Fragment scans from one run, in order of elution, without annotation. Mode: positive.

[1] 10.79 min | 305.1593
{"peaks": [[305.1573,1000],[288.0110,90],[235.1232,79],[266.1438,79],[303.1442,76],[303.1034,74],[206.9650,68],[218.1439,66],[238.9041,66]]}

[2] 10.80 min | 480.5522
{"peaks": [[480.5491,1000],[441.2965,266],[209.0335,122],[478.3338,99],[434.8195,95],[413.1831,94],[442.3029,90],[191.1068,89],[437.2299,89],[477.3039,89],[242.2906,85],[186.1730,82],[349.1690,80],[146.8222,78],[462.2733,78],[131.0842,76],[357.1353,76],[344.9312,71]]}

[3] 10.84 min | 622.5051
{"peaks": [[622.5010,1000],[619.4540,680],[620.4570,367],[518.3506,110],[517.3475,67],[352.8101,65],[441.2934,64],[488.7874,60],[265.9636,55],[516.3434,51],[620.9155,45],[601.4390,44],[226.9536,43],[432.2288,43],[265.1280,41],[426.2951,40],[519.3509,39],[171.1015,38]]}

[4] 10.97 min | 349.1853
{"peaks": [[349.1830,1000],[347.1327,147],[143.0480,76],[347.2254,76],[199.0867,67],[347.1994,67],[179.0908,64],[251.7863,64],[158.9739,61],[216.9191,60],[160.1303,57],[284.8068,54],[213.0032,52],[347.1719,52]]}

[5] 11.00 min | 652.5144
{"peaks": [[652.5123,1000],[649.4567,169],[226.9576,124],[158.9604,90],[379.9120,89],[396.1928,85],[319.3061,73],[225.1084,69],[538.3575,67],[241.1385,65],[343.2315,65],[235.1649,64],[471.7548,64],[286.0945,63],[632.5867,63],[188.1079,61],[209.1315,61],[247.1276,61]]}

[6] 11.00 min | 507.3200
{"peaks": [[507.3214,1000],[437.2309,205],[504.2865,196],[441.3027,155],[469.3262,148],[306.6733,128],[268.9683,119],[291.2376,108],[443.3124,106],[381.1907,104],[256.0547,102],[303.9088,102],[388.8448,102],[505.3854,102],[284.7227,99],[414.3918,99],[416.3266,99],[217.0978,97]]}

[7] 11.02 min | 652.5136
{"peaks": [[652.5091,1000],[649.4529,97],[416.2211,93],[174.0909,68],[650.4554,60],[430.9055,53],[446.9073,46],[507.3837,45],[279.1225,44],[481.2524,43],[353.2277,40],[351.2314,39],[235.0950,38],[317.2543,38],[323.2167,37],[343.2062,37],[254.1447,36],[482.2440,35]]}

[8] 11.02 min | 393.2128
{"peaks": [[393.2077,1000],[391.1912,160],[252.8899,84],[363.4316,81],[149.0269,80],[159.9693,74],[391.1518,72],[343.2209,69],[158.9665,68],[158.9966,66],[226.9473,66],[387.2067,66],[299.2021,64],[374.2119,63],[391.2391,63],[102.1388,61],[327.2001,61],[111.0422,58]]}

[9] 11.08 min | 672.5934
{"peaks": [[669.4632,1000],[669.9706,756],[670.4700,562],[672.5926,526],[670.9648,268],[265.9592,199],[326.1934,128],[670.4152,126],[670.5873,111],[266.9720,101],[171.1146,97],[158.9668,95],[611.4483,95],[139.9565,92],[285.2410,92],[670.5658,90],[255.0629,87],[208.1633,82]]}

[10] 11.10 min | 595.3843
{"peaks": [[595.3795,1000],[525.3054,318],[592.3745,197],[158.9627,178],[593.3885,169],[301.1743,137],[492.5548,124],[593.3714,121],[282.3001,119],[294.9313,112],[469.1308,112],[296.7284,108],[592.4567,108],[592.8939,108],[388.8520,105],[420.2672,103],[494.3022,101],[226.9485,98]]}

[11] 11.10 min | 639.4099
{"peaks": [[639.4057,1000],[636.5096,740],[637.5182,400],[636.4241,282],[396.2108,151],[226.9478,144],[277.2270,138],[283.2607,124],[362.9384,124],[358.1949,120],[544.9447,115],[218.0991,113],[225.0968,111],[200.1131,108],[351.2722,108],[624.4785,108],[101.0555,106],[637.3701,106]]}

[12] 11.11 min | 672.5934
{"peaks": [[669.4661,1000],[669.9661,839],[670.4682,428],[672.5852,348],[670.9640,301],[265.9617,99],[670.1570,79],[430.9107,69],[213.0846,65],[646.4523,64],[601.4829,60],[640.5554,60],[669.3969,60],[669.8719,60],[601.3707,57],[607.3937,53],[208.0452,52],[469.9027,52]]}

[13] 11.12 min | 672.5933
{"peaks": [[669.4642,1000],[669.9656,885],[670.4673,541],[672.5897,210],[670.9653,150],[226.9466,91],[197.9735,70],[604.4543,70],[670.2841,66],[265.9806,61],[377.1877,61],[243.8475,58],[670.6106,57],[353.2445,56],[669.7157,53],[647.4343,52],[173.1326,49],[175.0575,49]]}

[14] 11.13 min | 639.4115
{"peaks": [[639.4060,1000],[636.5175,336],[569.4545,228],[636.4216,204],[637.4253,181],[265.9629,126],[568.3937,126],[283.2708,124],[362.9422,112],[636.4801,106],[250.2508,104],[502.6917,104],[637.5134,102],[157.1274,98],[264.2612,98],[548.5979,98],[392.2434,96],[131.0905,94]]}

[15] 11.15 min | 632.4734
{"peaks": [[632.4704,1000],[376.2295,665],[226.9512,518],[158.9650,342],[430.9157,291],[362.9225,248],[358.2187,211],[629.4475,187],[320.8631,159],[498.8994,159],[377.2355,154],[630.5322,150],[374.2138,146],[375.2086,144],[378.2546,136],[378.2198,132],[345.2058,128],[416.8682,128]]}

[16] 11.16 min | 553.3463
{"peaks": [[497.2793,1000],[498.2812,298],[551.3528,139],[499.2827,72],[551.6321,57],[553.3484,47],[441.2111,39],[442.2215,37],[464.5205,33]]}

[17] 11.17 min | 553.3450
{"peaks": [[497.2779,1000],[498.2845,365],[551.3501,147],[441.2165,86],[499.2868,80],[553.3499,47],[551.6288,46],[551.8173,41],[550.6217,40],[442.2135,38],[538.3033,31],[550.5762,31]]}

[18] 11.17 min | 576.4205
{"peaks": [[363.1717,1000],[520.3506,750],[307.1067,624],[475.2975,570],[476.3008,320],[521.3524,226],[364.1713,219],[308.1105,211],[492.5449,165],[419.2295,156],[420.2404,138],[482.7604,114],[380.2830,100],[110.0359,92],[366.0585,92],[501.0294,92],[251.0460,88],[349.1870,88]]}

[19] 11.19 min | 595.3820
{"peaks": [[595.3821,1000],[497.2780,765],[498.2795,369],[441.2097,281],[164.9182,239],[553.3466,169],[354.3419,155],[310.3201,137],[499.2828,137],[252.8749,122],[202.9586,120],[525.2880,120],[534.5652,116],[294.9522,112],[166.9255,108],[237.2393,106],[342.3812,106],[554.3438,106]]}

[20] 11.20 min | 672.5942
{"peaks": [[669.9680,1000],[669.4629,954],[672.5856,591],[670.4661,588],[670.9694,172],[460.3942,131],[401.9333,115],[146.1172,113],[360.3085,105],[314.1921,104],[284.8073,100],[504.3045,100],[158.9616,98],[165.0741,96],[331.2593,94],[162.1162,92],[302.1703,92],[326.2111,92]]}

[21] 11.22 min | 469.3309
{"peaks": [[469.3246,1000],[265.9627,370],[466.5294,305],[226.9529,253],[467.5295,197],[320.0113,149],[467.3519,138],[467.2619,119],[227.9546,108],[466.8230,104],[401.2025,93],[184.8876,89],[149.1363,87],[368.2701,87],[316.8930,86],[461.1946,84],[210.1030,82],[366.2639,82]]}

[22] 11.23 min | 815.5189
{"peaks": [[535.2657,1000],[813.5687,716],[815.5139,656],[534.2593,309],[537.2858,223],[813.6602,182],[536.2742,146],[747.5015,146],[679.4982,107],[749.4975,104],[545.3681,100],[227.9546,98],[812.5544,98],[282.1767,96],[382.3036,94],[478.5234,94],[230.1082,90],[90.9747,86]]}

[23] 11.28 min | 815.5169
{"peaks": [[813.5607,1000],[535.2701,783],[815.5129,470],[536.2753,294],[813.6561,294],[534.2628,255],[226.9484,178],[537.2740,145],[812.6769,131],[812.6229,118],[163.1089,115],[632.4286,113],[472.8383,106],[133.0856,95],[747.5154,93],[211.2070,88],[257.1463,88],[362.9245,88]]}

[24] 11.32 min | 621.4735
{"peaks": [[621.4680,1000],[225.0744,223],[547.3920,178],[351.2108,151],[211.0588,147],[142.9365,143],[618.4413,142],[407.2720,140],[618.5906,134],[324.1657,125],[313.2793,122],[548.3949,120],[323.1790,114],[603.4382,114],[619.3795,114],[181.0479,107],[539.3176,107],[230.0543,103]]}

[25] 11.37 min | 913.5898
{"peaks": [[913.5892,1000],[469.3658,217],[659.3658,153],[471.3638,120],[495.5655,112],[393.2551,111],[911.8007,111],[592.2610,104],[773.5001,96],[470.3719,95],[591.2563,93],[910.7401,93],[494.5652,90],[363.9152,84],[438.5091,82],[410.2318,78],[443.3485,78],[657.3503,78]]}

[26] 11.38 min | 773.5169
{"peaks": [[773.5149,1000],[771.4873,307],[226.9499,200],[495.2130,181],[322.2331,177],[517.2735,174],[498.9027,129],[497.3059,128],[158.9615,91],[430.9192,88],[567.9059,78],[518.2842,67],[135.0052,66],[498.3220,64],[304.7508,61],[329.2459,59],[440.8127,58],[362.9374,52]]}

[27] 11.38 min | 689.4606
{"peaks": [[621.4743,1000],[622.4715,295],[226.9532,230],[519.3603,164],[687.4683,152],[407.2761,148],[623.4821,123],[216.9232,114],[686.6199,114],[687.5385,98],[301.2094,91],[333.1795,91],[411.6883,88],[520.3561,84],[685.4417,84],[647.7617,83],[136.0710,81],[243.1747,80]]}

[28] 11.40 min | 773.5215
{"peaks": [[773.5168,1000],[771.4853,183],[497.3099,100],[498.9030,76],[226.9517,64],[517.2765,63],[430.9087,50],[566.8914,48],[495.2210,40],[498.3037,39],[362.9232,34],[518.2818,31],[322.2398,27],[452.2321,26],[313.2709,25],[702.8566,23],[158.9615,22],[333.2464,21]]}

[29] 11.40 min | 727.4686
{"peaks": [[727.4614,1000],[685.4438,179],[686.4382,167],[596.2687,118],[538.2816,113],[371.2600,111],[176.0575,107],[389.0271,105],[107.0524,103],[287.1471,103],[497.3974,101],[369.1653,99],[698.8941,99],[271.2166,97],[373.2086,97],[475.2736,95],[519.4073,93],[657.5635,93]]}

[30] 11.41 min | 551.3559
{"peaks": [[549.4493,1000],[551.3568,629],[481.2619,292],[549.3466,206],[464.5141,177],[349.3104,138],[399.7538,96],[479.5352,94],[297.2165,92],[505.5175,92],[226.9497,90],[165.1282,89],[516.8026,89],[540.3383,89],[515.3105,85],[353.1971,83],[202.1008,82],[518.4009,82]]}

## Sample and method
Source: Cyanobacteria
MS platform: maXis
Preparation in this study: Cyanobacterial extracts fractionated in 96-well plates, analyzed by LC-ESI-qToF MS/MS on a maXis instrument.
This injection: method: LC-ESI-qToF MS/MS, maXis
Title: Cyanobacteria
